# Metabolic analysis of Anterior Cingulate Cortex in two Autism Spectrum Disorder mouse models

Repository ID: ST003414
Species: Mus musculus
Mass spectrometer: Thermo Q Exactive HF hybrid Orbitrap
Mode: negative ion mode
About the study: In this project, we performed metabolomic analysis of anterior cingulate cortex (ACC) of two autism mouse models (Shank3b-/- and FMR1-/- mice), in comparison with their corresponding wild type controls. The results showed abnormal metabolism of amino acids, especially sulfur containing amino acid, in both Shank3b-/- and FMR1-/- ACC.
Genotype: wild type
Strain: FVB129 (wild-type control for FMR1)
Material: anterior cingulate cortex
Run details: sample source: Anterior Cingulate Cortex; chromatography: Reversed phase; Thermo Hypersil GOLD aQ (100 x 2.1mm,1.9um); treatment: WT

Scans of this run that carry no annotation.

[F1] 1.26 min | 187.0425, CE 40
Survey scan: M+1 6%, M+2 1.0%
"71.0140","4"
"89.0248","3"
"115.0211","79"
"187.0424","100"

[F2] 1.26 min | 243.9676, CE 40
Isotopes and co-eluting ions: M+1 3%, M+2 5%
"78.9595","9"
"79.9576","10"
"88.0406","5"
"96.9698","4"
"99.9262","21"
"115.0039","2"
"115.9205","2"
"115.9291","2"
"124.0078","100"
"132.0306","16"
"168.0286","5"
"173.9625","4"
"243.9673","2"

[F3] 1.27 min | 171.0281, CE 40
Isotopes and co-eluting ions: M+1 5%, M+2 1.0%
"89.0247","100"

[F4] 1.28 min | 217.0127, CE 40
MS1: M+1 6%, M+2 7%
"59.0141","2"
"89.0247","100"

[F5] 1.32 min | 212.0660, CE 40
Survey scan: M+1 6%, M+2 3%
"88.0406","100"
"112.0521","2"
"130.0626","25"

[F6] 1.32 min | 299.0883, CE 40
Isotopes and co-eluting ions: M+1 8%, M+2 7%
"88.0406","100"
"112.0520","2"
"130.0626","40"

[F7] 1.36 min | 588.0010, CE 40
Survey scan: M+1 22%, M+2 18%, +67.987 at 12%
"59.0140","43"
"78.9593","57"
"88.0405","100"
"119.9415","39"
"127.8393","44"
"130.0618","55"
"141.0175","50"
"149.1085","45"
"162.9470","45"
"212.0651","56"
"302.2797","43"

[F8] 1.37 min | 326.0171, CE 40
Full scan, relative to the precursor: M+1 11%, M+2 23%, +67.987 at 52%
"56.0861","16"
"88.0408","100"
"130.0626","66"
"148.0152","19"
"218.7439","18"
"243.9751","31"

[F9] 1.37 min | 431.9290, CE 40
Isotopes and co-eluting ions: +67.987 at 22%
"59.0140","100"
"146.1250","7"
"156.9909","8"
"235.9744","68"
"248.7604","8"
"302.2974","9"

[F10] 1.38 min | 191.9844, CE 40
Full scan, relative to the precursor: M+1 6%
"59.0140","100"
"69.7064","2"
"90.9241","3"
"107.9266","7"
"143.3974","3"
"160.3448","2"
"170.4996","2"

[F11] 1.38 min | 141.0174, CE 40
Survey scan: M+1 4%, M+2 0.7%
"59.0140","100"

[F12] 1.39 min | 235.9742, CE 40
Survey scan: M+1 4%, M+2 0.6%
"59.0140","100"
"191.9845","8"
"208.9511","3"
"235.9741","5"

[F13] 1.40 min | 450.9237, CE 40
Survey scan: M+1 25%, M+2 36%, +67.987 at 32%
"59.0141","100"
"110.9220","15"
"143.1908","12"
"156.9911","75"
"243.8343","14"
"302.2928","26"

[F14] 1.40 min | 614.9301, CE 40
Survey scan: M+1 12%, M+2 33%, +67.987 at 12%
"59.0141","100"
"111.0893","11"
"141.0171","94"
"153.9041","12"
"209.7963","14"
"216.9041","14"
"302.2979","27"
"362.0572","13"

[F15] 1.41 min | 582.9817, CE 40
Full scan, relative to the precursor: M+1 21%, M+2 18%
"59.0141","69"
"66.9127","27"
"141.0173","100"
"302.2713","48"
"302.3053","57"
"331.0493","33"

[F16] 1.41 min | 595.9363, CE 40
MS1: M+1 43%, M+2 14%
"59.0138","100"
"141.0170","49"
"202.9725","50"
"235.9742","71"
"302.2696","35"
"302.3037","47"

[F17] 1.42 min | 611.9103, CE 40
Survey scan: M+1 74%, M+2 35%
"59.0139","100"
"118.9812","24"
"141.0170","43"
"210.9538","34"
"235.9748","61"
"249.0556","27"
"266.1184","23"
"302.2703","31"
"302.3034","48"
"454.4733","25"
"539.5446","25"

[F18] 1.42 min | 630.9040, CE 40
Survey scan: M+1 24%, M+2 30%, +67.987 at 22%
"59.0140","100"
"141.0171","58"
"158.0020","22"
"174.7970","23"
"283.8177","24"
"302.2794","22"
"375.0929","21"

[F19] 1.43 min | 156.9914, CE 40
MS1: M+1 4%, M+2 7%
"59.0140","100"

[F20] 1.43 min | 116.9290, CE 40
"99.9262","33"
"100.9263","4"
"116.9289","100"

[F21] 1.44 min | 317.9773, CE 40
"59.0140","100"
"141.0170","5"
"191.9841","9"
"235.9741","58"
"302.2879","2"

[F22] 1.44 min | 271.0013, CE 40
"64.9241","18"
"104.0238","17"
"106.0413","26"
"108.0569","19"
"116.0719","35"
"131.0827","37"
"166.9324","23"
"166.9906","36"
"167.9294","51"
"169.9095","40"
"211.9200","43"
"224.9960","30"
"227.0098","31"
"229.9299","59"
"235.9362","20"
"271.0011","100"

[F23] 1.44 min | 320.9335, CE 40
"59.0140","100"
"86.8881","14"
"93.0661","14"
"127.0015","40"
"141.0173","54"
"263.0370","17"
"285.0420","16"

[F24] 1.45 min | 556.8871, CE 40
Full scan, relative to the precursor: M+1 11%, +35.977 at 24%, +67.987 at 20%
"59.0139","100"
"141.0173","71"
"149.0992","40"
"209.0973","45"
"249.8502","36"
"262.9552","65"
"275.2935","39"
"302.2955","88"
"406.8407","36"

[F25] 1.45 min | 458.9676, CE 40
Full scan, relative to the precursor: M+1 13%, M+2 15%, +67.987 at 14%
"59.0140","100"
"141.0175","69"
"178.1839","22"
"262.9565","40"
"302.2874","61"
"378.9866","21"
"382.7129","24"

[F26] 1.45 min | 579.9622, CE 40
"117.9223","84"
"146.1099","92"
"191.8004","83"
"250.0318","100"
"312.6818","91"

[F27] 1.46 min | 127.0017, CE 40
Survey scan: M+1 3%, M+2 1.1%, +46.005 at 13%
"59.0140","100"
"124.9697","7"

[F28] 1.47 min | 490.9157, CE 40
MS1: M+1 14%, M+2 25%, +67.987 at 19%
"59.0141","100"
"93.9074","37"
"156.9918","56"
"302.2826","74"

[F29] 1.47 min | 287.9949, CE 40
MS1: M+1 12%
"59.0140","100"
"82.0147","11"
"99.0408","10"
"272.9668","12"

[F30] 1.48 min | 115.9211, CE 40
"99.9261","44"
"100.9262","1"
"115.9210","100"

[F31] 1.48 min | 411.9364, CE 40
"56.8959","21"
"59.0141","100"
"65.9426","21"
"153.1824","19"
"221.8331","21"
"223.8788","21"
"235.9744","57"
"302.2697","29"
"302.3058","34"

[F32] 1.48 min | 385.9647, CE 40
"59.0141","100"
"86.0490","37"
"127.0790","33"
"235.9741","41"
"375.0547","33"

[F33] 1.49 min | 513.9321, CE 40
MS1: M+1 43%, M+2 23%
"53.0128","7"
"59.0140","100"
"141.0170","28"
"173.8069","7"
"191.9844","10"
"223.0909","8"
"234.9774","8"
"235.9744","72"
"302.2741","7"
"302.3082","8"
"317.9784","10"
"322.7108","7"
"378.9529","8"
"436.3979","8"

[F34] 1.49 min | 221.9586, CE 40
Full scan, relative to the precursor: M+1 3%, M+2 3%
"59.0141","100"
"90.9237","5"
"151.9527","5"
"177.9686","51"

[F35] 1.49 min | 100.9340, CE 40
"58.9014","6"
"88.9346","8"
"100.9340","100"

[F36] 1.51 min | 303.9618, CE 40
"59.0141","100"
"80.9573","18"
"93.0331","22"
"170.8517","22"
"177.9690","83"

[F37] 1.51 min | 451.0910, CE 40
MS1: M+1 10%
"59.0139","84"
"112.9884","52"
"166.9330","36"
"302.2773","50"
"302.3099","45"
"451.0923","100"

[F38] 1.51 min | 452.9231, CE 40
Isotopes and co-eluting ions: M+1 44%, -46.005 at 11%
"59.0139","100"
"73.0610","49"
"124.9579","48"
"131.8578","32"
"370.9156","42"
"380.6995","40"

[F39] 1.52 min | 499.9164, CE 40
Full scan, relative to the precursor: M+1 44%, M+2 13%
"59.0142","100"
"62.3915","33"
"90.1975","36"
"95.3255","33"
"104.3416","39"
"259.9180","33"
"332.4347","36"
"344.6162","43"

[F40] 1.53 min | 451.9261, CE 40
"59.0140","100"
"59.0318","36"
"83.0598","38"
"167.9293","49"
"193.9643","43"
"201.8402","34"
"223.1129","41"
"229.9305","81"
"230.0782","40"
"302.3013","70"

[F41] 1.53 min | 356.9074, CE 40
"50.9258","48"
"54.0511","44"
"59.0138","100"
"129.8920","49"

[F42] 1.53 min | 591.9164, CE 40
"59.0139","59"
"234.9757","47"
"302.2814","100"
"384.2194","46"
"476.3857","41"
"477.0316","44"

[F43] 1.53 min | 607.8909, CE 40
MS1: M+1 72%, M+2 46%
"59.0141","100"
"96.9475","59"
"101.1282","81"
"110.0852","60"
"134.0268","74"
"148.1271","62"
"234.9755","77"
"235.9751","76"
"302.3008","75"
"319.3715","87"
"512.2269","72"
"604.7497","74"

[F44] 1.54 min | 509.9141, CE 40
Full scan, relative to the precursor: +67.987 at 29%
"59.0143","100"
"64.9496","79"
"282.0963","89"
"350.0709","99"
"501.6116","89"

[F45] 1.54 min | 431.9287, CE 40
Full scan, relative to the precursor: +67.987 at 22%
"59.0141","100"
"235.9751","80"
"261.1278","12"
"269.9954","12"
"302.2962","24"
"371.0552","14"

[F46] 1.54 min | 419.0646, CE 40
"59.0139","100"
"101.1183","33"
"139.9265","31"
"141.0179","54"
"145.0867","29"
"419.0665","51"

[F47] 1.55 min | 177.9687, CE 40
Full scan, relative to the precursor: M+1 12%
"59.0140","100"
"90.9238","4"
"91.9316","3"
"151.9529","3"
"177.9678","3"

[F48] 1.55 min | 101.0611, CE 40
"99.9262","100"
"100.9261","36"
"100.9340","34"
"101.0248","3"
"101.0611","77"

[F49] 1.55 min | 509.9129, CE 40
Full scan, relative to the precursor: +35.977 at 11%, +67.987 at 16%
"59.0138","100"
"64.0284","44"
"67.9676","50"
"68.0229","48"
"149.1090","51"
"227.9631","47"
"245.8578","48"

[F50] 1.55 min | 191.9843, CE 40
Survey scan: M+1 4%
"59.0141","100"
"90.9240","3"
"107.9267","7"

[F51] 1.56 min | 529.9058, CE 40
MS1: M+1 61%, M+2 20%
"59.0141","100"
"74.5471","67"
"78.3365","70"
"80.7708","72"
"107.5325","82"
"108.2995","72"
"140.7153","63"
"195.8043","96"
"203.7127","83"

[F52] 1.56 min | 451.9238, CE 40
"59.0141","100"
"59.9137","35"
"113.0572","36"
"129.0960","38"
"229.9305","59"
"246.7470","42"

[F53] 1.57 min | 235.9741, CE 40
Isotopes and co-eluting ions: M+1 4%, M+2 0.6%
"59.0140","100"
"191.9845","8"
"208.9509","3"
"235.9741","5"

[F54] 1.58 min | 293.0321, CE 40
"92.4557","83"
"93.7856","67"
"107.0377","59"
"120.7466","68"
"122.5057","74"
"251.0220","100"

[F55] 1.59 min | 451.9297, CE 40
"59.0140","100"
"60.9706","56"
"85.1181","61"
"86.1017","66"
"101.1317","72"
"197.9702","62"
"302.2867","89"
"345.9212","63"

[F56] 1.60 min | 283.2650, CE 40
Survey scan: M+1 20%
"70.8155","1"
"283.2650","100"

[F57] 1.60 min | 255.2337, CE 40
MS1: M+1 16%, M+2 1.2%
"131.0827","1"
"255.2338","100"

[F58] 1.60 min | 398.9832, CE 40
"59.0140","100"
"64.8822","43"
"91.9245","49"
"113.1503","43"
"234.9770","83"
"266.2405","53"
"349.9806","46"

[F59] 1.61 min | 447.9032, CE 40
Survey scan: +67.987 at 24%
"76.0383","85"
"129.0187","91"
"158.0572","75"
"302.2896","100"
"345.8707","89"

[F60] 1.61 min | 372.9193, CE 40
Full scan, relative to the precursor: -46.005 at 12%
"59.0140","100"
"194.0239","17"
"197.8722","20"
"267.7530","18"

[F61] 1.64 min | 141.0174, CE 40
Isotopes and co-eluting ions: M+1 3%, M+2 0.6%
"59.0140","100"
"81.6316","2"
"98.7047","2"
"112.7754","2"

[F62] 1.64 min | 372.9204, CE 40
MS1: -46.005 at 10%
"59.0140","100"
"163.2075","23"
"174.9346","22"
"193.9633","26"
"236.9710","36"

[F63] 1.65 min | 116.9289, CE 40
"99.9261","35"
"100.9262","2"
"116.9289","100"
